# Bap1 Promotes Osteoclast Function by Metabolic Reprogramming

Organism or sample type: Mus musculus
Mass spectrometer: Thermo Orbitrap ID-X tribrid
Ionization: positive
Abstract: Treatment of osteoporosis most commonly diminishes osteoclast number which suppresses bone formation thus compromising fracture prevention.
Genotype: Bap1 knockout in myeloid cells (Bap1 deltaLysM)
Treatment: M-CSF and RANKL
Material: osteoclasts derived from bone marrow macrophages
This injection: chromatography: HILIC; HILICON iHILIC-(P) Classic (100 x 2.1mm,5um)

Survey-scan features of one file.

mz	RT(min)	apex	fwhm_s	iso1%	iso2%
381.188	1.48	7.9e4	5	-	-
247.166	1.54	1.3e5	24	-	-
757.557	1.54	6.1e4	9	-	-
118.086	1.57	2.9e4	7	-	-
105.045	1.59	7.6e4	56	-	-
94.065	1.59	7.1e4	14	-	-
235.913	1.59	7.1e4	16	-	-
680.480	1.59	4.8e4	12	-	-
123.057	1.59	4.3e4	7	-	-
576.466	1.59	3.6e4	18	-	-
792.554	1.59	3.5e4	9	78	-
509.185	1.59	2.8e4	14	-	-
137.096	1.59	2.6e4	50	-	-
426.358	1.59	2.5e4	11	-	-
813.618	1.59	2.4e4	12	-	-
828.497	1.59	2.2e4	12	-	-
121.101	1.59	2.2e4	50	-	-
188.128	1.59	1.7e4	9	-	-
72.081	1.59	1.5e4	48	-	-
122.060	1.62	1.1e5	14	-	-
262.238	1.62	7.7e4	12	-	-
126.066	1.62	2.3e4	50	-	-
119.060	1.62	1.8e4	9	-	-
170.118	1.65	4.5e4	48	-	-
167.081	1.65	3.9e4	9	-	-
299.095	1.65	3.5e4	14	-	-
152.082	1.65	2.3e4	12	-	-
113.071	1.65	2.3e4	50	-	-
70.065	1.65	2.2e4	16	-	-
402.070	1.65	2.2e4	16	-	-
120.081	1.65	2.1e4	25	-	-
124.052	1.65	2.0e4	9	-	-
97.040	1.65	1.5e4	9	-	-
324.202	1.65	1.3e4	43	-	-
144.066	1.68	1.1e5	18	-	-
197.103	1.68	3.8e4	11	-	-
193.122	1.68	1.5e4	43	-	-
148.097	1.71	7.8e4	11	-	-
147.076	1.71	5.4e4	12	-	-
178.053	1.71	4.4e4	16	-	-
111.055	1.71	2.5e4	53	-	-
647.459	1.71	2.2e4	16	-	-
99.044	1.71	2.0e4	43	-	-
128.071	1.71	1.6e4	27	-	-
167.093	1.74	1.3e5	14	8	-
171.076	1.74	1.1e5	20	-	-
69.045	1.74	3.6e4	12	-	-
96.056	1.74	2.6e4	20	-	-
111.067	1.74	1.9e4	48	-	-
251.150	1.74	1.7e4	14	-	-
168.077	1.74	1.6e4	39	-	-
158.154	1.74	1.6e4	39	-	-
175.108	1.74	1.5e4	9	-	-
86.060	1.77	5.0e4	25	-	-
235.119	1.77	4.2e4	12	-	-
156.066	1.77	3.2e4	16	-	-
84.044	1.77	2.9e4	19	-	-
102.055	1.77	2.6e4	37	-	-
226.180	1.77	2.3e4	50	-	-
146.081	1.77	2.0e4	23	-	-
109.076	1.77	1.8e4	43	-	-
183.101	1.77	1.7e4	9	-	-
306.128	1.77	1.6e4	12	-	-
129.066	1.77	1.4e4	37	-	-
139.050	1.77	1.0e4	37	-	-
170.092	1.80	1.4e5	14	-	-
286.310	1.80	1.3e5	12	19	-
110.071	1.80	7.0e4	34	-	-
272.160	1.80	4.0e4	14	-	-
187.108	1.80	2.6e4	23	-	-
152.071	1.80	2.5e4	52	-	-
115.075	1.80	2.4e4	25	-	-
114.055	1.80	2.3e4	21	-	-
365.207	1.80	2.1e4	18	-	-
185.092	1.80	1.6e4	28	-	-
215.128	1.80	1.3e4	41	-	-
125.060	1.80	1.0e4	16	-	-
392.228	1.80	9.9e3	36	-	-
309.127	1.83	1.1e5	37	-	-
123.080	1.83	1.0e5	26	-	-
606.391	1.83	3.6e4	9	-	-
160.043	1.83	3.4e4	30	-	-
245.095	1.83	1.8e4	16	-	-
127.087	1.83	1.5e4	19	-	-
139.112	1.83	1.4e4	30	-	-
332.316	1.83	1.3e4	9	-	-
645.411	1.83	1.3e4	27	-	-
83.061	1.83	1.1e4	12	-	-
288.290	1.86	5.5e4	12	-	-
159.076	1.86	4.6e4	18	-	-
173.480	1.86	3.7e4	23	-	-
180.077	1.86	2.5e4	12	-	-
140.082	1.86	1.9e4	27	-	-
788.616	1.86	1.8e4	14	-	-
276.126	1.86	1.4e4	12	-	-
528.108	1.86	1.3e4	9	-	-
245.150	1.86	1.2e4	32	-	-
279.134	1.86	1.1e4	12	-	-
186.113	1.86	9.8e3	41	-	-
605.294	1.86	8.7e3	9	-	-
276.155	1.86	8.0e3	12	-	-
154.017	1.89	1.4e5	12	-	-
195.088	1.89	7.1e4	19	-	-
126.022	1.89	5.8e4	12	-	-
194.085	1.89	3.7e4	34	-	-
341.080	1.89	3.4e4	11	-	-
324.053	1.89	3.3e4	9	-	-
160.097	1.89	2.9e4	16	-	-
250.093	1.89	2.7e4	12	-	-
174.076	1.89	2.6e4	16	-	-
414.234	1.89	2.6e4	30	-	-
388.219	1.89	2.6e4	27	-	-
329.008	1.89	2.1e4	12	-	-
358.106	1.89	2.0e4	7	-	-
108.068	1.89	1.8e4	46	-	-
282.120	1.89	1.6e4	12	-	-
483.256	1.89	1.5e4	7	-	-
188.070	1.89	1.4e4	27	-	-
346.035	1.89	1.2e4	11	-	-
208.108	1.89	1.1e4	27	-	-
193.108	1.89	1.0e4	12	-	-
191.104	1.89	9.5e3	18	-	-
369.227	1.89	8.9e3	27	-	-
836.544	1.89	8.2e3	12	-	-
123.117	1.89	8.2e3	16	-	-
186.087	1.92	1.2e5	16	-	-
175.999	1.92	4.2e4	14	-	-
356.116	1.92	2.0e4	34	-	-
329.182	1.92	1.7e4	25	-	-
142.086	1.92	1.5e4	18	-	-
206.102	1.92	1.4e4	9	-	-
228.063	1.92	1.3e4	16	-	-
502.222	1.92	1.3e4	18	-	-
237.135	1.92	1.2e4	11	-	-
328.096	1.92	1.2e4	16	-	-
153.066	1.92	1.2e4	20	-	-
346.197	1.92	1.1e4	21	-	-
147.113	1.92	1.1e4	34	-	-
412.210	1.92	1.1e4	11	-	-
260.186	1.95	4.7e4	16	-	-
164.038	1.95	3.6e4	19	-	-
125.107	1.95	1.9e4	45	-	-
169.061	1.95	1.8e4	14	-	-
308.207	1.95	1.5e4	27	-	-
146.027	1.95	1.5e4	18	-	-
276.232	1.95	1.4e4	14	-	-
142.050	1.95	1.4e4	18	-	-
269.124	1.95	1.4e4	12	-	-
169.086	1.95	1.3e4	45	-	-
311.185	1.95	1.2e4	34	-	-
258.170	1.95	1.1e4	12	-	-
125.071	1.98	1.1e5	88	-	-
298.347	1.98	7.7e4	12	20	-
97.065	1.98	3.5e4	50	-	-
255.074	1.98	2.7e4	16	-	-
143.082	1.98	1.7e4	48	-	-
98.984	1.98	1.5e4	21	-	-
320.207	1.98	1.4e4	34	-	-
139.087	1.98	1.4e4	30	-	-
337.151	1.98	1.2e4	18	-	-
136.076	1.98	1.1e4	29	-	-
188.092	1.98	9.5e3	23	-	-
466.265	1.98	7.8e3	12	-	-
157.097	1.98	7.5e3	12	-	-
354.128	1.98	7.5e3	14	-	-
258.145	2.01	6.0e4	14	-	-
130.050	2.01	4.2e4	27	-	-
312.362	2.01	2.9e4	11	-	-
334.113	2.01	2.8e4	19	-	-
316.103	2.01	2.0e4	16	-	-
258.222	2.01	1.8e4	20	-	-
236.059	2.01	1.7e4	20	-	-
730.167	2.01	1.4e4	21	-	-
215.103	2.01	1.3e4	20	-	-
481.212	2.01	1.3e4	21	-	-
237.149	2.01	1.2e4	37	-	-
212.102	2.01	1.2e4	14	-	-
276.196	2.01	1.1e4	36	-	-
303.166	2.01	1.1e4	30	-	-
201.087	2.01	9.9e3	14	-	-
285.170	2.01	8.5e3	23	-	-
334.186	2.01	7.6e3	23	-	-
148.060	2.04	5.5e4	16	-	-
352.124	2.04	3.7e4	23	-	-
122.081	2.04	2.5e4	27	-	-
103.087	2.04	1.7e4	11	-	-
414.333	2.04	1.6e4	12	-	-
121.966	2.04	1.5e4	45	-	-
561.267	2.04	1.5e4	21	-	-
110.060	2.04	1.4e4	39	-	-
776.559	2.04	1.2e4	12	-	-
325.201	2.04	1.2e4	23	-	-
271.154	2.04	9.3e3	12	-	-
458.207	2.04	9.1e3	9	-	-
350.991	2.04	9.1e3	14	-	-
436.183	2.04	8.4e3	20	-	-
292.176	2.04	7.7e3	23	-	-
344.228	2.04	7.5e3	14	-	-
155.082	2.04	6.8e3	23	-	-
527.292	2.07	2.5e4	23	-	-
158.081	2.07	2.4e4	16	-	-
310.130	2.07	1.9e4	39	-	-
232.129	2.07	1.6e4	16	-	-
242.114	2.07	1.5e4	12	-	-
197.981	2.07	1.4e4	23	-	-
88.076	2.07	1.4e4	34	-	-
98.060	2.07	1.3e4	32	-	-
108.056	2.07	1.1e4	29	-	-
296.089	2.07	1.1e4	25	-	-
269.175	2.07	1.0e4	43	-	-
200.128	2.07	9.0e3	25	-	-
404.264	2.07	7.8e3	18	-	-
114.068	2.07	6.9e3	11	-	-
325.053	2.10	8.5e4	20	15	-
145.986	2.10	1.2e4	39	-	-
157.086	2.10	1.1e4	25	-	-
231.124	2.10	1.1e4	18	-	-
272.150	2.10	1.0e4	27	-	-
511.288	2.10	9.7e3	21	-	-
210.087	2.10	9.5e3	36	-	-
297.243	2.10	8.5e3	20	-	-
165.102	2.10	7.2e3	11	-	-
253.143	2.10	7.1e3	14	-	-
153.077	2.10	5.9e3	11	-	-
270.315	2.13	1.1e5	13	18	-
123.081	2.13	1.0e5	14	-	-
130.109	2.13	1.3e4	37	-	-
355.198	2.13	1.2e4	22	-	-
162.022	2.13	1.1e4	18	-	-
369.152	2.13	9.2e3	11	-	-
249.145	2.13	9.2e3	9	-	-
99.080	2.13	7.3e3	13	-	-
284.331	2.16	5.4e4	14	26	-
132.077	2.16	1.5e4	22	-	-
380.228	2.16	9.8e3	20	-	-
136.087	2.16	8.1e3	23	-	-
227.128	2.16	8.0e3	34	-	-
350.218	2.16	7.5e3	18	-	-
202.180	2.19	9.0e4	27	13	-
86.096	2.19	4.9e4	16	-	-
151.087	2.19	2.2e4	52	-	-
308.091	2.19	1.6e4	20	-	-
262.111	2.19	1.3e4	14	-	-
154.123	2.19	1.0e4	14	-	-
97.040	2.19	9.4e3	25	-	-
225.098	2.19	8.9e3	22	-	-
262.165	2.19	8.5e3	13	-	-
180.138	2.19	8.3e3	11	-	-
233.113	2.19	8.1e3	11	-	-
100.039	2.19	7.2e3	22	-	-
296.186	2.19	6.6e3	20	-	-
378.249	2.19	6.2e3	11	-	-
102.129	2.19	6.0e3	9	-	-
91.029	2.22	1.4e5	86	-	-
244.264	2.22	1.3e5	11	-	-
127.073	2.22	3.3e4	52	-	-
272.186	2.22	2.7e4	16	-	-
151.061	2.22	2.1e4	16	-	-
239.103	2.22	2.1e4	14	-	-
129.102	2.22	2.0e4	37	-	-
139.075	2.22	1.7e4	41	-	-
100.112	2.22	1.3e4	13	-	-
203.085	2.22	1.2e4	37	-	-
187.144	2.22	1.2e4	20	-	-
237.911	2.22	1.1e4	11	-	-
317.146	2.22	1.1e4	13	-	-
154.061	2.22	1.0e4	14	-	-
274.165	2.22	9.7e3	29	-	-
304.212	2.22	8.9e3	18	-	-
135.067	2.22	8.1e3	9	-	-
180.102	2.22	6.8e3	13	-	-
206.048	2.22	6.0e3	11	-	-
162.055	2.22	5.8e3	9	-	-
164.092	2.25	7.7e4	14	-	-
204.044	2.25	2.2e4	16	-	-
446.196	2.25	2.2e4	18	-	-
330.060	2.25	2.1e4	13	-	-
296.043	2.25	1.9e4	13	-	-
520.233	2.25	1.3e4	23	-	-
87.092	2.25	1.0e4	13	-	-
125.060	2.25	9.9e3	22	-	-
329.157	2.25	8.5e3	9	-	-
69.045	2.25	7.5e3	11	-	-
288.156	2.25	4.3e3	7	-	-
141.113	2.28	5.0e4	25	-	-
111.080	2.28	1.8e4	37	-	-
99.055	2.31	7.3e4	69	-	-
251.077	2.31	2.4e4	9	-	-
344.098	2.31	2.4e4	9	-	-
206.154	2.31	1.2e4	36	-	-
304.175	2.31	9.1e3	16	-	-
228.098	2.31	8.4e3	9	-	-
256.300	2.34	2.9e4	9	-	-
174.078	2.34	1.3e4	23	-	-
98.073	2.34	1.0e4	13	-	-
269.124	2.34	7.7e3	13	-	-
97.076	2.37	7.3e4	19	-	-
207.124	2.40	1.4e5	122	-	-
74.096	2.40	1.2e5	42	-	-
198.087	2.40	7.9e4	16	-	-
290.123	2.40	7.4e4	12	-	-
233.915	2.40	4.9e4	53	-	-
464.206	2.40	2.8e4	25	-	-
371.081	2.43	1.1e5	19	-	-
377.145	2.43	8.6e4	17	-	-
105.045	2.43	8.6e4	70	-	-
122.071	2.43	6.4e4	15	-	-
450.055	2.43	4.5e4	23	-	-
130.159	2.43	4.3e4	36	-	-
400.244	2.43	2.9e4	59	-	-
272.097	2.45	9.6e4	15	-	-
81.045	2.45	7.3e4	25	-	-
112.051	2.45	5.7e4	15	-	-
178.072	2.45	3.7e4	9	-	-
202.078	2.45	2.1e3	24	-	-
461.181	2.48	1.4e5	9	-	-
266.139	2.48	1.2e5	12	-	-
330.026	2.48	1.1e5	17	-	-
542.190	2.48	1.0e5	10	-	-
102.128	2.48	9.3e4	64	-	-
390.088	2.48	6.5e4	17	-	-
132.056	2.48	5.9e4	179	-	-
170.118	2.48	5.5e4	74	-	-
268.125	2.51	1.2e5	12	-	-
268.087	2.51	1.2e5	12	-	-
101.071	2.51	7.8e4	72	-	-
194.085	2.51	5.4e4	24	-	-
336.202	2.51	3.1e4	21	-	-
67.276	2.51	2.6e4	15	-	-
136.059	2.54	1.1e5	7	-	-
247.167	2.54	9.1e4	111	-	-
104.037	2.54	7.1e4	120	-	-
215.139	2.54	6.6e4	7	-	-
268.129	2.54	6.2e4	10	-	-
136.067	2.54	4.3e4	14	-	-
93.045	2.54	3.7e4	12	-	-
468.066	2.54	3.6e4	17	-	-
268.153	2.54	3.1e4	10	-	-
150.113	2.57	1.3e5	14	-	-
368.137	2.57	1.2e5	10	-	-
312.111	2.57	4.9e4	21	-	-
166.097	2.60	9.3e4	65	-	-
115.063	2.60	8.4e4	7	-	-
106.053	2.60	5.7e4	109	-	-
133.063	2.60	5.3e4	64	-	-
114.069	2.60	4.3e4	12	-	-
97.065	2.65	3.1e4	58	-	-
400.244	2.65	2.6e4	54	-	-
187.108	2.65	1.9e4	45	-	-
786.600	2.65	1.7e4	18	-	-
113.060	2.65	1.7e4	20	-	-
222.149	2.68	2.1e4	7	-	-
126.066	2.71	8.9e4	14	-	-
290.269	2.71	3.4e4	12	-	-
366.152	2.71	3.0e4	13	-	-
809.589	2.71	2.6e4	11	47	-
145.134	2.71	2.3e4	18	-	-
137.096	2.71	2.3e4	53	-	-
733.558	2.71	1.8e4	12	-	-
432.238	2.71	1.7e4	12	-	-
217.118	2.71	1.6e4	22	-	-
137.082	2.74	2.2e4	54	-	-
382.244	2.74	1.5e4	11	-	-
141.091	2.74	1.3e4	13	-	-
98.072	2.77	1.2e5	13	-	-
296.258	2.77	3.7e4	9	-	-
520.190	2.77	2.3e4	9	-	-
352.233	2.77	2.3e4	25	-	-
116.107	2.77	1.6e4	14	-	-
750.543	2.77	1.6e4	42	-	-
724.528	2.77	1.3e4	49	-	-
420.172	2.77	1.3e4	14	-	-
199.180	2.77	1.0e4	46	-	-
151.061	2.77	9.8e3	58	-	-
113.107	2.77	8.9e3	42	-	-
338.217	2.77	8.1e3	46	-	-
215.128	2.77	7.6e3	42	-	-
314.092	2.80	2.6e4	14	-	-
166.072	2.80	2.5e4	11	-	-
294.155	2.80	1.3e4	20	-	-
109.065	2.80	1.2e4	18	-	-
169.097	2.80	1.1e4	18	-	-
191.104	2.80	1.1e4	57	-	-
88.076	2.80	1.1e4	16	-	-
496.340	2.80	1.0e4	7	-	-
142.061	2.80	9.2e3	18	-	-
311.185	2.80	8.8e3	25	-	-
152.071	2.83	2.6e4	60	-	-
306.191	2.83	1.1e4	29	-	-
170.092	2.83	9.0e3	27	-	-
221.092	2.83	6.1e3	11	-	-
300.202	2.83	5.7e3	16	-	-
111.080	2.86	1.7e4	45	-	-
143.082	2.86	1.7e4	20	-	-
139.087	2.86	1.5e4	23	-	-
276.181	2.86	1.5e4	18	-	-
174.077	2.86	1.4e4	14	-	-
446.195	2.86	9.5e3	44	-	-
164.107	2.86	9.0e3	25	-	-
87.092	2.86	8.4e3	25	-	-
